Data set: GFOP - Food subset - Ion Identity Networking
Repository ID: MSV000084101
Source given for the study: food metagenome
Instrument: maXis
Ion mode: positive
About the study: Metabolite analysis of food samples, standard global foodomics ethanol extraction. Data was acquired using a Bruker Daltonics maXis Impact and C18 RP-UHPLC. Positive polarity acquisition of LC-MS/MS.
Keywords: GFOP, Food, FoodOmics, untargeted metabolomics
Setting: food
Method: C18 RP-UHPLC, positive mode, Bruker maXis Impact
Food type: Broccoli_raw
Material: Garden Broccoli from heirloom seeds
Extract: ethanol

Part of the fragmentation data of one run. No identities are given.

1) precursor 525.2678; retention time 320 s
{"ions": [[331.097, 61], [413.176, 51], [455.196, 49], [523.254, 500], [525.268, 999]]}

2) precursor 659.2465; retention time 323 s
{"ions": [[145.052, 135], [146.057, 55], [160.075, 999], [161.079, 112]]}

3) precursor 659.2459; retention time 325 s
{"ions": [[145.053, 131], [160.075, 999], [161.078, 140], [257.106, 110], [258.111, 110], [289.132, 135], [306.096, 159], [318.100, 71], [319.106, 120], [350.122, 91]]}

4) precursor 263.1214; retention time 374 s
{"ions": [[97.029, 108], [98.975, 77], [112.991, 88], [118.029, 83], [131.001, 619], [147.032, 143], [149.012, 999], [156.036, 431], [167.023, 594], [191.021, 113]]}

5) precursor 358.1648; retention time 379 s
{"ions": [[131.002, 242], [147.030, 225], [149.011, 382], [156.036, 999], [167.022, 282], [277.138, 257], [311.064, 286], [317.179, 172], [335.188, 273], [358.166, 175]]}

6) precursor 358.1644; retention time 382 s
{"ions": [[131.001, 305], [149.012, 410], [156.037, 999], [158.995, 124], [167.023, 268], [191.026, 154], [228.058, 124], [277.136, 163], [311.064, 239], [335.188, 160]]}

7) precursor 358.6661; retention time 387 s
{"ions": [[131.000, 632], [149.012, 999], [156.035, 619], [167.021, 570], [177.008, 358], [191.021, 251], [293.055, 368], [311.064, 809], [317.178, 367], [335.189, 530]]}

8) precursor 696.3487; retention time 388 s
{"ions": [[243.211, 173], [261.220, 886], [262.225, 172], [277.137, 326], [353.267, 358], [358.165, 999], [358.666, 409], [359.166, 193], [537.302, 451], [696.347, 199]]}

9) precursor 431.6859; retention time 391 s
{"ions": [[138.055, 136], [154.049, 999], [180.067, 142], [210.075, 286], [228.087, 966], [229.089, 186], [358.154, 385], [401.677, 887], [402.177, 625], [402.679, 181]]}

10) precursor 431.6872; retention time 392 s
{"ions": [[154.049, 972], [164.071, 127], [165.019, 140], [210.076, 235], [228.086, 999], [229.091, 121], [358.151, 204], [365.161, 86], [401.676, 710], [402.177, 428]]}

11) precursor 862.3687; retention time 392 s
{"ions": [[154.048, 25], [210.076, 52], [228.086, 170], [575.264, 36], [607.288, 42], [635.286, 999], [636.290, 458], [637.294, 89], [862.368, 858]]}

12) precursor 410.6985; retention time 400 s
{"ions": [[243.120, 101], [278.151, 352], [285.159, 103], [321.676, 999], [322.176, 471], [351.690, 117], [353.164, 112], [380.688, 863], [381.187, 316], [381.693, 130]]}

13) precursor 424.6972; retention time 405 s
{"ions": [[154.049, 982], [164.072, 94], [210.075, 155], [228.087, 863], [229.090, 98], [350.660, 189], [351.163, 89], [394.687, 999], [395.188, 568], [395.690, 137]]}

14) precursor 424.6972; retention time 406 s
{"ions": [[138.054, 115], [154.050, 986], [180.064, 107], [210.075, 258], [228.086, 905], [350.662, 253], [351.163, 124], [394.686, 999], [395.189, 506], [395.688, 117]]}

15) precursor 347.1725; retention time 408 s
{"ions": [[131.000, 194], [147.029, 183], [149.011, 374], [156.037, 999], [167.023, 246], [177.007, 180], [237.063, 194], [311.065, 302], [331.212, 230], [335.007, 159]]}

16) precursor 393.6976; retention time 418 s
{"ions": [[298.150, 211], [319.658, 640], [320.161, 403], [327.663, 160], [341.674, 290], [342.175, 222], [349.677, 147], [363.687, 999], [364.185, 439], [364.691, 228]]}

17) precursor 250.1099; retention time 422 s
{"ions": [[118.920, 189], [136.931, 596], [154.941, 971], [172.952, 874], [182.971, 158], [190.962, 999], [200.983, 379], [208.970, 93], [218.994, 668], [246.988, 113]]}

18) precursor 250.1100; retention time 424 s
{"ions": [[91.054, 85], [118.919, 143], [136.931, 599], [154.942, 699], [172.952, 859], [182.972, 192], [190.963, 999], [200.983, 326], [218.994, 667], [228.979, 81]]}

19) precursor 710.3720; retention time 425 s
{"ions": [[127.015, 57], [317.185, 94], [335.187, 114], [335.258, 999], [336.258, 186], [337.264, 72], [425.171, 52], [471.180, 205], [499.213, 546], [500.213, 190]]}

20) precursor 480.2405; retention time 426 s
{"ions": [[95.087, 70], [107.085, 65], [109.101, 86], [121.100, 70], [127.016, 57], [148.997, 467], [218.995, 65], [335.190, 109], [335.258, 999], [336.262, 184]]}

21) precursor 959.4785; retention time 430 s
{"ions": [[335.190, 68], [335.257, 121], [425.179, 46], [471.181, 174], [499.214, 999], [500.220, 239], [501.214, 43], [505.238, 49], [729.347, 44], [959.477, 579]]}

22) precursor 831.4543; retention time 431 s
{"ions": [[335.261, 18], [449.290, 10], [521.236, 10], [522.241, 13], [523.252, 46], [549.264, 19], [551.280, 16], [829.044, 12], [829.444, 19], [831.453, 999]]}

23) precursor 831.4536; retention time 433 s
{"ions": [[829.049, 55], [829.441, 90], [831.453, 999]]}

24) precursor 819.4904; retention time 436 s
{"ions": [[335.260, 21], [349.234, 20], [367.185, 26], [491.257, 58], [507.262, 38], [569.295, 31], [816.474, 26], [817.471, 999], [819.488, 991]]}

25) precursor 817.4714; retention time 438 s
{"ions": [[229.137, 47], [335.257, 68], [373.188, 51], [421.236, 82], [490.366, 55], [491.264, 48], [593.268, 57], [814.452, 42], [815.457, 304], [817.476, 999]]}

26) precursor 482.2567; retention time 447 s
{"ions": [[81.070, 50], [95.086, 97], [109.101, 62], [121.101, 50], [148.997, 497], [218.995, 82], [263.238, 59], [337.209, 73], [337.274, 999], [338.278, 207]]}

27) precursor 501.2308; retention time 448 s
{"ions": [[182.971, 262], [200.982, 255], [218.994, 999], [238.999, 175], [257.009, 430], [337.203, 672], [355.216, 282], [473.200, 483], [474.204, 165], [501.230, 174]]}

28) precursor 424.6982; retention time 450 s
{"ions": [[138.054, 109], [154.050, 999], [155.052, 70], [180.062, 78], [210.076, 249], [228.086, 611], [229.088, 70], [299.254, 71], [394.687, 440], [395.190, 170]]}

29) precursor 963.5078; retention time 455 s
{"ions": [[257.006, 54], [337.275, 121], [473.199, 183], [501.232, 999], [502.232, 252], [503.234, 60], [507.248, 159], [683.261, 74], [701.278, 54], [963.506, 947]]}

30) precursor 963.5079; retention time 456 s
{"ions": [[257.010, 59], [337.273, 109], [473.201, 189], [499.220, 66], [501.231, 941], [502.237, 193], [503.237, 77], [507.250, 123], [609.226, 81], [963.504, 999]]}

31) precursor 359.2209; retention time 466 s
{"ions": [[167.022, 365], [340.355, 999], [341.365, 461], [359.218, 434]]}

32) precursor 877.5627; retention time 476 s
{"ions": [[127.015, 55], [155.009, 90], [183.042, 596], [184.047, 96], [201.052, 193], [313.275, 999], [314.279, 206], [421.275, 285], [422.275, 43], [649.309, 45]]}

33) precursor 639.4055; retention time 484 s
{"ions": [[133.085, 86], [513.357, 54], [547.335, 62], [563.354, 153], [564.356, 66], [581.362, 244], [582.371, 78], [621.394, 190], [622.395, 95], [639.405, 999]]}

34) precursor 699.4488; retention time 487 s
{"ions": [[333.202, 108], [334.209, 44], [389.232, 91], [390.241, 44], [561.295, 43], [572.454, 38], [696.425, 51], [697.318, 117], [697.432, 296], [699.446, 999]]}

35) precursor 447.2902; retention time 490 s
{"ions": [[95.087, 55], [98.984, 115], [155.011, 660], [182.954, 48], [183.042, 558], [184.047, 75], [335.170, 54], [444.338, 999], [445.342, 228]]}

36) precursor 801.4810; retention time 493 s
{"ions": [[307.224, 8], [333.204, 27], [469.282, 6], [491.263, 102], [492.266, 30], [551.285, 27], [552.293, 8], [639.442, 6], [799.467, 11], [801.480, 999]]}

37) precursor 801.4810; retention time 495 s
{"ions": [[307.230, 9], [333.206, 35], [335.258, 9], [491.264, 129], [492.269, 31], [551.282, 33], [552.287, 11], [689.387, 10], [799.484, 13], [801.480, 999]]}

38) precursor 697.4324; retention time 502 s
{"ions": [[331.190, 89], [333.204, 92], [334.208, 15], [387.217, 57], [389.233, 88], [390.235, 19], [599.353, 22], [695.339, 16], [695.418, 42], [697.432, 999]]}

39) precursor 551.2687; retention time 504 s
{"ions": [[177.053, 65], [453.358, 56], [476.224, 144], [477.226, 49], [521.257, 69], [523.258, 86], [533.251, 124], [534.268, 70], [549.251, 863], [551.266, 999]]}

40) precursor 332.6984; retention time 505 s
{"ions": [[104.106, 103], [223.123, 143], [230.113, 181], [237.121, 999], [238.123, 165], [244.129, 571], [258.128, 145], [267.134, 102], [275.154, 156], [332.698, 496]]}

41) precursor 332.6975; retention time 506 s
{"ions": [[208.098, 61], [215.104, 61], [223.110, 146], [230.118, 100], [237.121, 999], [244.129, 447], [258.127, 82], [267.133, 79], [275.156, 85], [332.697, 350]]}

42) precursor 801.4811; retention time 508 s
{"ions": [[491.264, 121], [492.265, 31], [523.251, 22], [549.269, 26], [799.465, 999], [801.477, 364]]}

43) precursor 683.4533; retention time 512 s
{"ions": [[333.204, 159], [373.236, 27], [389.235, 44], [390.237, 19], [623.314, 39], [624.297, 19], [637.307, 29], [680.259, 28], [681.439, 86], [683.454, 999]]}

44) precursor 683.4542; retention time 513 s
{"ions": [[317.209, 32], [333.206, 117], [334.207, 32], [373.239, 31], [389.235, 123], [585.381, 44], [623.320, 43], [624.311, 26], [681.433, 80], [683.454, 999]]}

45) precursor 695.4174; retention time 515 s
{"ions": [[291.199, 52], [313.278, 79], [331.192, 112], [387.214, 162], [389.231, 87], [561.285, 184], [562.289, 58], [569.382, 83], [604.493, 117], [695.418, 999]]}

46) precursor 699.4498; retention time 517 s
{"ions": [[313.273, 67], [333.205, 105], [389.226, 59], [561.292, 67], [604.500, 137], [606.513, 76], [696.346, 48], [696.422, 216], [697.432, 444], [699.450, 999]]}

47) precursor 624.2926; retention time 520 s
{"ions": [[477.992, 35], [531.244, 29], [540.009, 89], [550.262, 31], [551.270, 26], [558.017, 30], [559.239, 27], [605.278, 54], [622.033, 999], [624.294, 84]]}

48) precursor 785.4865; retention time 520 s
{"ions": [[307.230, 11], [335.262, 35], [491.266, 146], [492.272, 21], [535.291, 41], [536.298, 17], [609.454, 13], [610.461, 10], [783.471, 27], [785.487, 999]]}

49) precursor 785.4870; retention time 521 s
{"ions": [[307.228, 11], [335.257, 28], [469.288, 11], [491.266, 121], [492.267, 26], [529.385, 11], [535.293, 35], [536.295, 18], [783.469, 16], [785.487, 999]]}

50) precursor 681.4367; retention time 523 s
{"ions": [[331.189, 108], [387.213, 45], [548.248, 46], [616.210, 39], [621.277, 57], [623.203, 155], [624.206, 54], [662.245, 98], [663.256, 41], [681.438, 999]]}

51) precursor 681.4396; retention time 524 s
{"ions": [[331.192, 115], [373.238, 50], [387.219, 49], [389.231, 36], [589.194, 31], [623.204, 60], [662.247, 62], [663.251, 31], [679.478, 29], [681.439, 999]]}

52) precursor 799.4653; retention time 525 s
{"ions": [[318.206, 152], [335.257, 146], [491.267, 126], [623.438, 122], [671.494, 133], [672.492, 313], [673.496, 123], [781.460, 129], [797.504, 135], [799.467, 999]]}

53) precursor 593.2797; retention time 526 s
{"ions": [[475.217, 74], [531.241, 67], [533.255, 52], [547.238, 46], [575.269, 999], [576.272, 435], [577.276, 80], [590.250, 168], [591.263, 434], [593.281, 671]]}

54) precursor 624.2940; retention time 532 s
{"ions": [[531.243, 212], [532.247, 83], [540.010, 97], [550.261, 130], [551.269, 133], [559.239, 207], [605.281, 334], [606.285, 135], [622.033, 999], [624.295, 515]]}

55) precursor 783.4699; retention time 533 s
{"ions": [[291.196, 48], [313.276, 123], [365.233, 35], [398.221, 81], [491.267, 66], [505.241, 37], [603.470, 43], [654.458, 88], [655.472, 36], [783.472, 999]]}

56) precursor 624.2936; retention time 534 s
{"ions": [[531.243, 68], [540.010, 107], [550.261, 54], [551.266, 46], [559.240, 61], [605.280, 102], [606.283, 45], [621.276, 44], [622.033, 999], [624.294, 142]]}

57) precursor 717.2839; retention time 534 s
{"ions": [[535.276, 36], [595.299, 149], [596.298, 63], [623.291, 23], [624.290, 22], [637.309, 33], [638.314, 58], [639.313, 23], [657.257, 38], [717.283, 999]]}

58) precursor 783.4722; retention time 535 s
{"ions": [[313.275, 211], [342.191, 120], [398.220, 546], [399.221, 138], [416.231, 205], [654.463, 760], [655.466, 400], [780.472, 135], [781.477, 185], [783.470, 999]]}

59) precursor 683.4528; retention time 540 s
{"ions": [[333.205, 100], [351.214, 138], [373.236, 103], [616.205, 111], [662.248, 176], [663.255, 119], [680.424, 141], [681.441, 519], [681.494, 186], [683.455, 999]]}

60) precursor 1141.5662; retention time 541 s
{"ions": [[535.275, 999], [536.278, 336], [537.283, 68], [607.297, 781], [608.300, 311], [609.304, 61]]}

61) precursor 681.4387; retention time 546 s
{"ions": [[317.209, 133], [331.182, 40], [347.170, 64], [373.239, 91], [423.238, 46], [529.392, 34], [561.291, 44], [679.432, 64], [679.482, 279], [681.438, 999]]}

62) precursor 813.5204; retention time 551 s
{"ions": [[304.268, 48], [489.359, 52], [519.293, 71], [535.299, 61], [536.299, 52], [633.306, 63], [634.323, 53], [810.491, 60], [811.496, 145], [813.518, 999]]}

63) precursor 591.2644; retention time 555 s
{"ions": [[517.228, 717], [518.231, 284], [519.238, 53], [549.290, 70], [551.307, 73], [563.270, 999], [564.273, 420], [565.276, 84], [577.285, 103], [591.265, 205]]}

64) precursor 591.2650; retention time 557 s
{"ions": [[435.220, 30], [467.378, 60], [490.208, 45], [517.227, 590], [518.230, 233], [519.234, 40], [563.270, 999], [564.274, 335], [565.277, 65], [591.266, 234]]}

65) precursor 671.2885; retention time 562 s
{"ions": [[135.119, 54], [313.277, 185], [493.394, 56], [507.407, 64], [547.409, 111], [566.249, 51], [667.460, 71], [668.464, 262], [669.468, 184], [671.288, 999]]}

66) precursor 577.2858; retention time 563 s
{"ions": [[461.237, 33], [475.216, 32], [521.262, 45], [521.292, 36], [531.245, 35], [549.290, 219], [550.293, 90], [561.292, 432], [562.293, 135], [577.286, 999]]}

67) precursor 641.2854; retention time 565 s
{"ions": [[447.221, 154], [462.245, 147], [515.375, 83], [560.279, 81], [561.291, 87], [562.295, 96], [620.262, 999], [621.263, 252], [638.311, 143], [639.276, 91]]}

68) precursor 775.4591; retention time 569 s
{"ions": [[148.998, 127], [315.236, 107], [335.265, 70], [371.260, 124], [613.484, 82], [631.438, 92], [649.452, 999], [650.453, 440], [651.464, 258], [775.458, 760]]}

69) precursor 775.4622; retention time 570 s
{"ions": [[149.000, 85], [315.233, 139], [371.260, 220], [647.432, 73], [649.450, 999], [650.454, 460], [651.460, 302], [652.462, 116], [773.437, 76], [775.458, 714]]}

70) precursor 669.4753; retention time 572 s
{"ions": [[148.998, 66], [333.206, 134], [335.221, 145], [335.258, 51], [389.234, 49], [391.246, 80], [541.390, 199], [667.407, 201], [667.459, 709], [669.474, 999]]}

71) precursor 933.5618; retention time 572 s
{"ions": [[277.214, 12], [309.247, 9], [313.278, 34], [589.482, 24], [653.329, 16], [655.335, 24], [681.342, 14], [683.371, 10], [931.533, 23], [933.563, 999]]}

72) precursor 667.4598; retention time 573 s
{"ions": [[333.206, 251], [334.210, 50], [335.222, 55], [335.258, 56], [389.232, 89], [391.248, 27], [541.390, 76], [542.394, 42], [664.487, 34], [667.460, 999]]}

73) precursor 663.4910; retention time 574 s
{"ions": [[333.206, 999], [335.262, 255], [389.233, 520], [519.405, 198], [529.395, 171], [541.389, 337], [566.293, 201], [649.303, 191], [661.470, 302], [663.486, 719]]}

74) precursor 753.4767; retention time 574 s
{"ions": [[291.197, 241], [491.267, 176], [529.392, 339], [530.400, 177], [604.274, 397], [605.279, 236], [625.448, 380], [627.464, 178], [721.333, 999], [722.338, 396]]}

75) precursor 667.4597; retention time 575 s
{"ions": [[333.206, 186], [334.208, 32], [335.260, 28], [389.233, 68], [541.388, 68], [566.292, 56], [593.281, 27], [649.306, 35], [664.489, 28], [667.459, 999]]}

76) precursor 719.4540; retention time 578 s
{"ions": [[235.171, 202], [263.165, 999], [281.175, 240], [313.276, 336], [337.201, 220], [575.436, 653], [576.439, 224], [591.405, 204], [593.446, 471], [594.452, 184]]}

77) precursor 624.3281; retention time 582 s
{"ions": [[460.233, 25], [461.241, 30], [533.264, 25], [561.296, 363], [562.299, 161], [563.302, 34], [593.288, 59], [594.291, 25], [621.319, 999], [622.322, 811]]}

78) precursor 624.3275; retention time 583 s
{"ions": [[460.233, 25], [461.240, 31], [533.264, 27], [561.296, 373], [562.299, 161], [563.302, 33], [593.287, 61], [594.290, 25], [621.319, 999], [622.322, 814]]}

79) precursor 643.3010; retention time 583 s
{"ions": [[291.202, 43], [292.200, 13], [335.264, 33], [365.241, 19], [517.397, 21], [519.415, 17], [625.465, 11], [626.457, 11], [640.423, 10], [643.300, 999]]}

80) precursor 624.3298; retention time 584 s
{"ions": [[561.293, 251], [562.296, 113], [577.288, 29], [593.285, 41], [594.324, 38], [595.333, 50], [621.315, 999], [622.033, 33], [622.318, 518], [624.329, 40]]}

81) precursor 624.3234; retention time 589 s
{"ions": [[460.230, 28], [461.238, 40], [533.261, 28], [561.293, 682], [562.296, 309], [563.299, 64], [593.289, 37], [621.315, 999], [622.033, 33], [622.318, 579]]}

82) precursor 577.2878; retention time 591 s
{"ions": [[421.242, 43], [476.226, 92], [477.230, 34], [503.250, 523], [504.253, 187], [505.257, 39], [549.292, 999], [550.295, 413], [551.298, 82], [577.287, 598]]}

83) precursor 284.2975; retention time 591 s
{"ions": [[84.082, 81], [266.284, 132], [284.298, 999]]}

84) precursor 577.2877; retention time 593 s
{"ions": [[421.243, 47], [476.227, 87], [477.230, 32], [503.250, 501], [504.253, 189], [505.256, 32], [549.293, 999], [550.295, 395], [551.299, 75], [577.288, 499]]}

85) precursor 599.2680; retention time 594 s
{"ions": [[121.104, 42], [147.117, 39], [173.131, 28], [175.146, 28], [185.134, 20], [209.136, 20], [261.163, 19], [571.241, 31], [597.495, 21], [599.268, 999]]}

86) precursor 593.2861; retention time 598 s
{"ions": [[460.229, 52], [461.237, 102], [503.249, 337], [504.253, 121], [549.293, 154], [550.297, 73], [561.292, 999], [562.294, 405], [563.297, 81], [565.318, 94]]}

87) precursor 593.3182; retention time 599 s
{"ions": [[460.227, 27], [461.239, 70], [503.250, 38], [533.260, 39], [547.276, 26], [561.293, 618], [562.294, 255], [563.299, 54], [565.324, 49], [593.318, 999]]}

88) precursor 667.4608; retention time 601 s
{"ions": [[331.191, 136], [337.274, 28], [387.216, 54], [559.273, 146], [560.279, 61], [587.270, 31], [619.299, 152], [620.300, 72], [665.338, 126], [667.460, 999]]}

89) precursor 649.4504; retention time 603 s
{"ions": [[275.202, 17], [315.195, 307], [316.196, 45], [335.258, 35], [337.277, 20], [371.222, 89], [372.227, 19], [646.482, 41], [647.494, 26], [649.450, 999]]}

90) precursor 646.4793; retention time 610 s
{"ions": [[313.275, 142], [315.234, 77], [333.206, 475], [334.210, 92], [389.233, 262], [517.391, 169], [519.407, 348], [520.411, 115], [521.422, 88], [646.480, 999]]}

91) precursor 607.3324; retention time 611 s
{"ions": [[275.203, 95], [313.276, 80], [461.237, 83], [462.245, 51], [561.292, 735], [562.293, 344], [563.299, 72], [579.299, 43], [605.484, 42], [607.332, 999]]}

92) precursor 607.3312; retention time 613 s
{"ions": [[447.218, 28], [460.228, 24], [461.235, 59], [462.240, 24], [533.261, 39], [561.290, 999], [562.293, 394], [563.299, 85], [579.330, 31], [607.333, 740]]}

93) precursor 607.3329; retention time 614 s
{"ions": [[460.231, 37], [461.234, 72], [462.242, 21], [533.260, 42], [550.298, 31], [561.291, 999], [562.293, 402], [563.296, 77], [578.296, 28], [607.332, 679]]}

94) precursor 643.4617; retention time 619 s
{"ions": [[291.199, 165], [331.190, 203], [339.291, 119], [517.390, 227], [518.396, 139], [519.411, 167], [521.422, 110], [629.475, 147], [641.448, 130], [643.461, 999]]}

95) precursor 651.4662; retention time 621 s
{"ions": [[315.196, 219], [316.198, 34], [337.237, 31], [337.273, 28], [371.223, 84], [393.266, 27], [592.497, 61], [648.497, 249], [649.504, 251], [651.466, 999]]}

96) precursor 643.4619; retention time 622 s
{"ions": [[313.275, 46], [331.190, 135], [332.197, 37], [335.222, 24], [387.217, 97], [388.226, 31], [391.253, 23], [517.393, 44], [519.403, 31], [643.461, 999]]}

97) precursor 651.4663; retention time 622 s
{"ions": [[315.195, 175], [335.221, 45], [336.225, 46], [371.223, 142], [372.226, 41], [392.254, 41], [592.494, 93], [648.496, 607], [649.505, 431], [651.466, 999]]}

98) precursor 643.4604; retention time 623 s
{"ions": [[313.276, 38], [331.191, 163], [332.196, 36], [335.223, 17], [387.218, 176], [388.221, 41], [391.246, 12], [517.392, 15], [519.410, 17], [643.461, 999]]}

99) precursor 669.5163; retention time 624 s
{"ions": [[289.255, 101], [317.250, 653], [318.254, 153], [319.262, 145], [335.261, 209], [607.280, 367], [608.282, 175], [620.305, 238], [667.301, 999], [669.511, 194]]}

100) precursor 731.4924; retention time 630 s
{"ions": [[183.042, 110], [239.238, 100], [275.202, 159], [313.276, 215], [467.378, 155], [507.409, 999], [508.413, 349], [587.472, 225], [605.484, 294], [606.487, 148]]}

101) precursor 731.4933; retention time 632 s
{"ions": [[183.042, 105], [239.240, 115], [275.203, 162], [313.276, 220], [467.376, 113], [507.409, 999], [508.414, 340], [587.471, 206], [605.483, 273], [606.486, 124]]}

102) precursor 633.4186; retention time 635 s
{"ions": [[149.132, 145], [183.043, 69], [277.219, 91], [313.277, 71], [337.277, 99], [507.409, 999], [508.413, 309], [509.421, 240], [510.428, 85], [630.487, 140]]}

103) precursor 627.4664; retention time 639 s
{"ions": [[313.278, 45], [315.196, 212], [316.197, 58], [335.261, 32], [351.293, 31], [371.222, 127], [611.511, 28], [624.038, 121], [625.470, 41], [627.466, 999]]}

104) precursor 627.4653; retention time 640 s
{"ions": [[313.273, 57], [315.196, 295], [316.200, 62], [351.292, 23], [371.223, 122], [372.229, 32], [624.039, 122], [625.046, 26], [625.467, 30], [627.465, 999]]}

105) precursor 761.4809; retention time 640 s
{"ions": [[148.998, 621], [617.462, 909], [618.463, 268], [633.456, 506], [634.460, 254], [635.470, 734], [636.476, 326], [743.470, 999], [744.472, 413], [761.483, 500]]}

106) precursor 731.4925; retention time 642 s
{"ions": [[183.042, 125], [223.134, 116], [273.187, 170], [291.197, 588], [313.276, 335], [507.409, 805], [508.413, 263], [603.469, 999], [604.472, 404], [605.479, 257]]}

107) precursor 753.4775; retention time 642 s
{"ions": [[148.999, 184], [315.234, 99], [533.426, 135], [625.451, 999], [626.454, 463], [627.466, 983], [628.470, 414], [629.478, 238], [751.459, 771], [753.475, 754]]}

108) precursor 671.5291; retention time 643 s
{"ions": [[289.257, 193], [317.250, 999], [318.253, 252], [319.264, 233], [331.190, 174], [337.279, 304], [387.213, 137], [391.289, 167], [668.417, 136], [668.504, 187]]}

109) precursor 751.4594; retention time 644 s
{"ions": [[148.998, 122], [315.235, 192], [475.308, 95], [625.451, 999], [626.453, 418], [627.466, 695], [628.472, 226], [629.481, 125], [667.499, 132], [751.459, 795]]}

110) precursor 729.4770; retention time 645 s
{"ions": [[223.134, 121], [273.186, 150], [291.197, 606], [292.201, 131], [313.276, 239], [507.408, 326], [585.456, 110], [603.468, 999], [604.471, 401], [605.481, 173]]}

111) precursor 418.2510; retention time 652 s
{"ions": [[122.073, 22], [123.080, 29], [150.068, 247], [151.076, 999], [152.080, 152], [163.074, 25], [177.092, 41], [191.108, 180], [192.111, 44], [416.369, 327]]}

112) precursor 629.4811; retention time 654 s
{"ions": [[261.224, 34], [313.271, 45], [317.210, 164], [318.215, 67], [335.261, 109], [339.292, 49], [355.329, 44], [373.237, 58], [507.416, 41], [629.481, 999]]}

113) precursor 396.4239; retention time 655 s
{"ions": [[144.140, 246], [396.424, 999]]}

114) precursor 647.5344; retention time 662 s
{"ions": [[289.254, 160], [313.277, 285], [314.281, 50], [317.250, 999], [318.254, 244], [391.287, 136], [521.427, 75], [525.457, 52], [644.501, 99], [647.533, 142]]}

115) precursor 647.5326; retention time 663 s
{"ions": [[289.255, 207], [313.276, 289], [314.281, 71], [317.250, 999], [318.254, 249], [391.291, 175], [521.425, 79], [525.457, 76], [644.503, 111], [647.533, 175]]}

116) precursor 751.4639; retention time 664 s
{"ions": [[148.998, 92], [315.236, 154], [625.452, 999], [626.454, 424], [627.465, 274], [628.472, 93], [629.482, 265], [630.485, 78], [669.516, 178], [751.460, 682]]}

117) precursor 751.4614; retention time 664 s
{"ions": [[148.999, 100], [315.239, 78], [625.453, 999], [626.455, 413], [627.466, 278], [628.471, 60], [629.484, 280], [643.462, 57], [669.516, 80], [751.462, 587]]}

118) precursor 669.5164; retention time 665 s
{"ions": [[165.130, 163], [289.254, 174], [315.236, 264], [317.251, 999], [318.255, 276], [319.267, 215], [335.261, 204], [547.445, 235], [667.411, 405], [669.518, 688]]}
